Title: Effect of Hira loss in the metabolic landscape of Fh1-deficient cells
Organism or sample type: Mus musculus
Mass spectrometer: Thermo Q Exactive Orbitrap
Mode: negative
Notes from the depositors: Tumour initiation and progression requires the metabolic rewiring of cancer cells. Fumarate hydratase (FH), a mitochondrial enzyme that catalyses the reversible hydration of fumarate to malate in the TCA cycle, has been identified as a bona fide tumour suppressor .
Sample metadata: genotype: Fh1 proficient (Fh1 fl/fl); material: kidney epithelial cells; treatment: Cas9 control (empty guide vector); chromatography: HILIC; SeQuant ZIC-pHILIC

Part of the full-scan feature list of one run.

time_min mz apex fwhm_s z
11.18 253.033 9.6e4 14 -
11.20 277.034 4.7e5 8 -
11.20 304.061 3.3e5 19 -
11.20 369.122 2.9e5 10 -
11.20 445.084 2.6e5 7 -
11.20 362.123 2.4e5 9 -
11.20 177.041 2.0e5 27 -
11.20 547.170 2.0e5 6 -
11.20 221.013 2.0e5 13 -
11.20 417.189 1.9e5 13 -
11.20 321.088 1.9e5 24 -
11.20 383.101 1.8e5 9 -
11.20 310.130 1.8e5 21 -
11.20 259.083 1.5e5 22 -
11.20 555.156 1.4e5 5 -
11.20 460.168 1.2e5 8 -
11.20 245.104 1.0e5 25 -
11.20 239.078 1.0e5 7 -
11.20 333.060 1.0e5 8 -
11.20 401.077 1.0e5 7 -
11.20 94.038 9.0e4 57 -
11.20 91.778 8.6e4 5 -
11.22 258.983 7.3e5 13 -
11.22 351.071 7.2e5 6 1
11.22 222.062 7.0e5 9 -
11.22 360.012 4.4e5 8 -
11.22 282.034 4.4e5 8 -
11.22 212.963 3.8e5 7 -
11.22 125.900 3.2e5 23 -
11.22 80.917 3.2e5 21 -
11.22 78.919 3.1e5 21 -
11.22 274.105 2.8e5 8 -
11.22 278.982 2.3e5 9 -
11.22 363.075 2.0e5 6 -
11.22 363.099 2.0e5 12 -
11.22 125.025 1.8e5 20 -
11.22 326.125 1.7e5 21 -
11.22 487.101 1.5e5 9 -
11.22 205.053 1.4e5 12 -
11.22 342.135 1.0e5 13 -
11.24 253.051 1.1e6 8 -
11.24 248.984 1.0e6 8 -
11.24 166.015 9.6e5 9 1
11.24 122.025 7.2e5 10 -
11.24 260.981 6.9e5 13 1
11.24 134.047 6.8e5 23 -
11.24 193.036 5.6e5 16 1
11.24 113.025 4.6e5 17 -
11.24 300.050 4.0e5 10 -
11.24 326.962 3.0e5 8 -
11.24 261.073 2.7e5 8 -
11.24 325.126 2.5e5 12 -
11.24 478.091 2.5e5 6 -
11.24 352.998 2.2e5 10 -
11.24 438.985 1.6e5 9 -
11.24 354.995 1.5e5 8 -
11.24 201.041 1.4e5 22 -
11.24 269.104 1.4e5 52 -
11.24 356.993 1.2e5 7 -
11.24 185.093 1.1e5 12 -
11.24 511.126 1.0e5 10 -
11.24 564.169 9.9e4 8 -
11.24 155.002 9.8e4 23 -
11.24 354.073 9.7e4 9 -
11.24 199.098 9.7e4 23 -
11.24 358.152 9.5e4 6 -
11.24 573.211 8.9e4 10 -
11.26 346.057 5.8e5 16 -
11.26 157.014 4.1e5 10 -
11.26 145.051 2.0e5 60 -
11.26 244.120 1.4e5 21 -
11.28 215.093 1.2e5 28 -
11.28 183.083 1.2e5 31 -
11.28 226.109 1.0e5 34 -
11.28 148.044 1.0e5 28 -
11.30 183.975 7.2e5 9 -
11.32 117.015 3.5e5 6 -
11.32 191.998 1.3e5 12 -
11.32 202.072 1.0e5 28 -
11.36 99.009 1.0e6 9 -
11.36 120.013 3.1e5 13 -
11.36 178.816 1.5e5 20 -
11.36 74.033 9.5e4 7 -
11.38 133.014 3.8e5 12 -
11.38 76.970 3.1e5 56 -
11.38 103.004 2.9e5 13 -
11.38 154.948 1.5e5 10 -
11.38 151.985 9.8e4 10 -
11.40 323.029 5.8e5 12 1
11.40 260.089 2.1e5 8 -
11.40 335.080 1.7e5 9 -
11.40 235.954 1.4e5 9 -
11.40 263.098 1.3e5 14 -
11.40 80.012 1.0e5 16 -
11.40 222.792 1.0e5 22 -
11.40 337.096 9.0e4 5 -
11.40 195.906 8.7e4 9 -
11.41 101.024 9.7e5 9 -
11.41 251.004 7.3e5 7 -
11.41 274.105 3.3e5 8 -
11.41 103.040 2.6e5 8 -
11.41 250.008 1.9e5 6 -
11.41 254.883 1.6e5 8 -
11.41 171.041 1.4e5 6 -
11.41 327.985 1.4e5 7 -
11.41 252.885 1.3e5 12 -
11.43 476.076 8.3e5 6 1
11.43 138.020 7.7e5 30 -
11.43 328.982 4.7e5 7 -
11.43 172.025 4.2e5 27 -
11.43 409.016 3.7e5 6 -
11.43 342.957 3.4e5 7 -
11.43 558.066 1.7e5 13 -
11.43 173.009 1.4e5 9 -
11.43 373.066 1.1e5 3 -
11.45 317.029 1.0e6 7 -
11.45 228.958 5.6e5 7 -
11.45 313.045 5.0e5 9 -
11.45 174.947 4.5e5 9 -
11.45 209.013 4.5e5 19 -
11.45 402.924 2.0e5 7 -
11.45 420.934 1.7e5 6 -
11.45 360.017 1.3e5 7 -
11.45 493.028 1.2e5 5 -
11.45 371.039 1.0e5 6 -
11.45 408.107 9.8e4 8 -
11.47 398.956 9.9e5 6 1
11.47 268.917 3.8e5 7 -
11.47 341.005 2.7e5 7 -
11.47 380.946 2.2e5 7 -
11.47 357.000 1.0e5 5 -
11.49 309.006 6.0e5 8 -
11.49 80.965 3.6e5 20 -
11.49 201.017 1.7e5 9 -
11.49 380.027 1.5e5 7 -
11.49 416.967 1.3e5 6 -
11.49 354.060 1.2e5 6 -
11.49 483.044 1.1e5 7 -
11.49 461.161 9.1e4 25 -
11.51 151.521 2.9e5 9 -
11.51 628.058 2.1e5 13 -
11.51 151.007 1.5e5 8 -
11.51 517.114 1.5e5 8 -
11.51 266.959 9.7e4 7 -
11.53 421.065 6.5e5 7 1
11.53 120.981 3.4e5 8 -
11.53 290.100 3.2e5 9 -
11.53 145.008 2.5e5 7 -
11.53 817.112 2.2e5 7 1
11.53 393.096 2.1e5 8 -
11.53 684.053 2.1e5 7 -
11.53 421.117 1.5e5 12 -
11.53 111.020 1.4e5 41 -
11.53 632.102 1.2e5 5 -
11.53 604.132 1.1e5 5 -
11.53 443.047 1.1e5 7 -
11.53 223.134 9.3e4 13 -
11.55 84.009 9.8e5 57 -
11.55 129.092 8.6e5 81 -
11.55 232.011 3.5e5 12 -
11.55 288.007 1.8e5 9 -
11.55 211.026 1.5e5 8 -
11.55 276.989 1.1e5 7 -
11.55 632.073 9.1e4 8 -
11.57 125.900 2.0e5 5 -
11.57 71.014 1.8e5 27 -
11.57 90.971 1.2e5 41 -
11.59 93.035 1.1e6 13 -
11.61 344.976 2.8e5 10 -
11.61 145.019 2.4e5 10 -
11.61 322.045 1.4e5 10 -
11.61 460.087 9.5e4 5 -
11.63 227.937 8.8e4 7 -
11.65 206.997 3.2e5 8 -
11.65 125.900 1.9e5 13 -
11.65 375.034 1.6e5 6 -
11.67 112.052 2.5e5 129 -
11.67 318.980 1.6e5 7 -
11.67 396.958 8.9e4 8 -
11.69 260.089 9.1e5 9 1
11.69 80.917 2.6e5 7 -
11.69 328.059 1.0e5 12 -
11.69 94.993 9.7e4 37 -
11.70 233.078 6.4e5 9 1
11.70 270.969 1.7e5 7 -
11.70 329.125 1.7e5 10 -
11.70 145.062 1.6e5 14 -
11.70 107.934 1.3e5 36 -
11.70 206.047 1.3e5 9 -
11.70 154.062 9.5e4 10 -
11.70 215.093 8.7e4 9 -
11.70 217.072 8.7e4 9 -
11.72 146.046 7.3e5 8 -
11.72 132.030 7.2e5 8 -
11.72 116.929 4.6e5 9 -
11.72 83.266 2.6e5 8 -
11.72 154.948 2.0e5 9 -
11.72 243.088 2.0e5 9 -
11.72 343.068 1.9e5 32 -
11.72 78.957 1.9e5 19 -
11.72 326.125 1.4e5 12 -
11.72 173.958 1.3e5 8 -
11.72 355.042 1.3e5 7 -
11.72 154.037 1.3e5 8 -
11.72 296.114 1.3e5 12 -
11.72 245.068 1.2e5 8 -
11.72 259.083 1.2e5 10 -
11.72 266.089 1.2e5 9 -
11.72 158.054 9.4e4 15 -
11.72 140.920 8.7e4 9 -
11.74 306.990 4.2e5 9 -
11.74 78.919 3.1e5 10 -
11.74 246.074 2.7e5 6 -
11.74 195.906 2.2e5 8 -
11.74 232.925 1.8e5 9 -
11.74 88.988 1.1e5 10 -
11.74 347.040 9.9e4 10 -
11.74 402.978 9.1e4 7 -
11.74 142.917 8.8e4 12 -
11.76 231.028 5.8e5 8 -
11.76 252.925 4.7e5 5 -
11.76 198.992 1.6e5 30 -
11.76 399.010 1.5e5 6 -
11.76 167.002 1.4e5 9 -
11.76 563.080 1.3e5 5 -
11.76 152.987 1.2e5 22 -
11.76 78.956 1.0e5 13 -
11.76 222.765 9.5e4 14 -
11.78 326.989 7.9e5 10 -
11.78 136.992 7.0e5 17 -
11.78 80.965 3.1e5 8 -
11.78 329.005 2.7e5 6 -
11.78 268.740 1.6e5 36 -
11.78 182.997 1.4e5 10 -
11.80 265.148 3.1e5 13 -
11.80 363.126 1.9e5 7 -
11.82 197.895 2.3e5 13 -
11.82 197.013 1.4e5 8 -
11.82 137.941 9.4e4 6 -
11.84 96.965 2.5e5 6 -
11.84 221.060 1.4e5 8 -
11.86 314.906 6.2e5 32 -
11.86 314.881 5.9e5 10 -
11.86 412.883 5.2e5 50 -
11.86 176.943 3.6e5 15 -
11.86 80.965 3.3e5 25 -
11.86 118.952 3.3e5 44 -
11.86 96.944 2.5e5 13 -
11.86 234.914 2.2e5 9 -
11.86 432.857 1.8e5 9 -
11.86 123.057 1.7e5 83 -
11.86 475.990 1.5e5 9 -
11.86 194.901 1.3e5 8 -
11.86 256.918 1.3e5 10 -
11.86 684.832 1.2e5 5 -
11.86 176.951 1.2e5 10 -
11.86 296.870 1.0e5 8 -
11.88 216.929 6.9e5 24 -
11.88 280.036 6.2e5 15 -
11.88 406.035 4.9e5 12 -
11.88 404.054 4.8e5 12 -
11.88 294.928 4.3e5 17 -
11.88 474.814 2.6e5 10 -
11.88 378.013 1.8e5 10 -
11.88 136.962 1.7e5 10 -
11.88 732.723 1.4e5 12 -
11.88 554.779 1.3e5 8 -
11.88 572.791 1.1e5 7 -
11.88 237.903 9.4e4 5 -
11.88 113.036 9.1e4 6 -
11.90 158.926 1.1e6 13 -
11.90 488.878 5.9e5 28 -
11.90 504.013 3.5e5 25 -
11.90 198.918 2.7e5 20 -
11.90 135.045 2.3e5 322 -
11.90 255.913 2.2e5 12 -
11.90 74.025 1.9e5 217 -
11.90 73.232 1.5e5 12 -
11.90 601.989 1.4e5 13 -
11.90 392.905 1.0e5 10 -
11.90 156.936 9.7e4 3 -
11.92 394.847 4.3e5 9 -
11.92 524.000 3.0e5 15 -
11.92 175.947 2.8e5 14 -
11.92 586.855 2.6e5 27 -
11.92 325.875 1.6e5 9 -
11.92 256.911 1.4e5 9 -
11.94 316.869 2.4e5 12 -
11.94 513.824 2.3e5 25 -
11.94 652.757 2.2e5 14 -
11.94 310.054 1.1e5 14 -
11.94 136.950 1.1e5 17 -
11.94 132.946 1.1e5 13 -
11.96 71.014 6.7e5 5 -
11.96 415.846 2.6e5 12 -
11.96 322.045 2.4e5 8 -
11.96 167.852 2.3e5 192 -
11.96 398.887 1.6e5 12 -
11.96 634.746 1.3e5 12 -
11.96 180.067 1.1e5 14 -
11.96 573.967 8.8e4 18 -
11.97 514.826 1.9e5 13 -
11.97 96.995 1.8e5 21 -
11.97 96.980 1.7e5 6 -
11.97 78.956 1.0e5 10 -
11.99 610.801 9.5e5 32 -
11.99 274.026 9.5e5 8 1
11.99 238.977 5.5e5 10 -
11.99 336.063 2.5e5 8 -
12.01 110.025 2.7e5 83 -
12.01 98.967 2.0e5 12 -
12.01 72.993 2.0e5 8 -
12.01 237.981 1.7e5 8 -
12.03 203.068 3.4e5 13 -
12.03 221.183 2.3e5 318 -
12.03 144.111 2.1e5 232 -
12.03 159.011 1.2e5 7 -
12.05 194.938 6.9e5 16 -
12.05 87.009 4.7e5 93 -
12.05 73.029 4.1e5 240 -
12.05 133.023 3.2e5 10 -
12.05 116.080 2.0e5 233 -
12.05 93.001 1.2e5 8 -
12.05 331.948 1.1e5 6 -
12.05 115.000 9.2e4 10 -
12.07 133.010 8.1e5 6 -
12.07 357.000 5.6e5 21 -
12.07 169.850 2.9e5 159 -
12.07 125.900 2.5e5 7 -
12.07 140.977 1.4e5 16 -
12.09 134.061 2.1e5 320 -
12.09 133.004 1.8e5 5 -
12.09 359.016 1.3e5 9 -
12.09 152.927 1.2e5 17 -
12.09 82.030 9.4e4 8 -
12.11 261.038 3.2e5 13 -
12.11 205.160 1.3e5 285 -
12.11 96.977 1.1e5 12 -
12.11 171.848 1.1e5 9 -
12.11 416.842 8.9e4 9 -
12.13 323.029 2.2e5 17 -
12.13 125.900 2.0e5 12 -
12.13 96.965 1.8e5 5 -
12.13 137.941 9.9e4 12 -
12.13 182.997 8.7e4 14 -
12.15 93.035 1.1e6 9 -
12.15 168.991 9.7e5 5 -
12.15 98.967 1.7e5 9 -
12.15 105.019 1.6e5 226 -
12.17 510.861 2.3e5 49 -
12.17 219.171 1.5e5 12 -
12.17 135.082 1.3e5 7 -
12.19 241.012 6.7e5 9 1
12.19 75.009 4.5e5 68 -
12.19 172.025 1.5e5 41 -
12.19 154.088 1.1e5 29 -
12.21 608.837 1.1e5 13 -
12.23 138.020 7.6e5 27 -
12.23 189.052 7.5e5 9 -
12.23 260.026 1.2e5 8 -
12.23 141.092 1.1e5 228 -
12.23 200.944 9.8e4 9 -
12.24 338.989 7.4e5 10 -
12.24 364.945 3.8e5 9 -
12.24 150.980 1.9e5 7 -
12.24 102.064 1.5e5 231 -
12.24 74.991 1.4e5 230 -
12.26 266.959 4.2e5 9 -
12.26 268.917 1.3e5 12 -
12.28 129.033 4.1e5 206 -
12.28 158.926 3.5e5 20 -
12.28 535.038 3.3e5 9 -
12.28 80.965 3.1e5 5 -
12.28 387.011 2.2e5 12 -
12.28 98.967 1.9e5 5 -
12.28 363.126 1.8e5 59 -
12.28 309.006 1.7e5 10 -
12.28 253.087 1.1e5 21 -
12.30 289.034 7.2e5 13 1
12.32 480.983 6.7e5 15 1
12.32 289.116 2.5e5 7 -
12.34 93.035 1.1e6 7 -
12.34 565.066 2.5e5 9 -
12.34 135.945 2.2e5 36 -
12.34 125.900 1.9e5 6 -
12.34 410.564 1.2e5 7 -
12.34 249.171 1.1e5 217 -
12.34 88.004 9.6e4 35 -
12.34 382.551 9.5e4 13 -
12.36 282.021 7.6e5 8 -
12.36 103.999 5.6e5 167 -
12.36 663.027 2.5e5 8 1
12.36 282.523 1.3e5 7 -
12.36 587.031 1.1e5 7 -
12.36 761.002 8.7e4 8 -
12.38 176.927 2.8e5 25 -
12.38 141.264 1.7e5 9 -
12.38 96.977 1.0e5 17 -
12.40 685.007 9.1e4 9 -
12.42 138.020 7.8e5 38 -
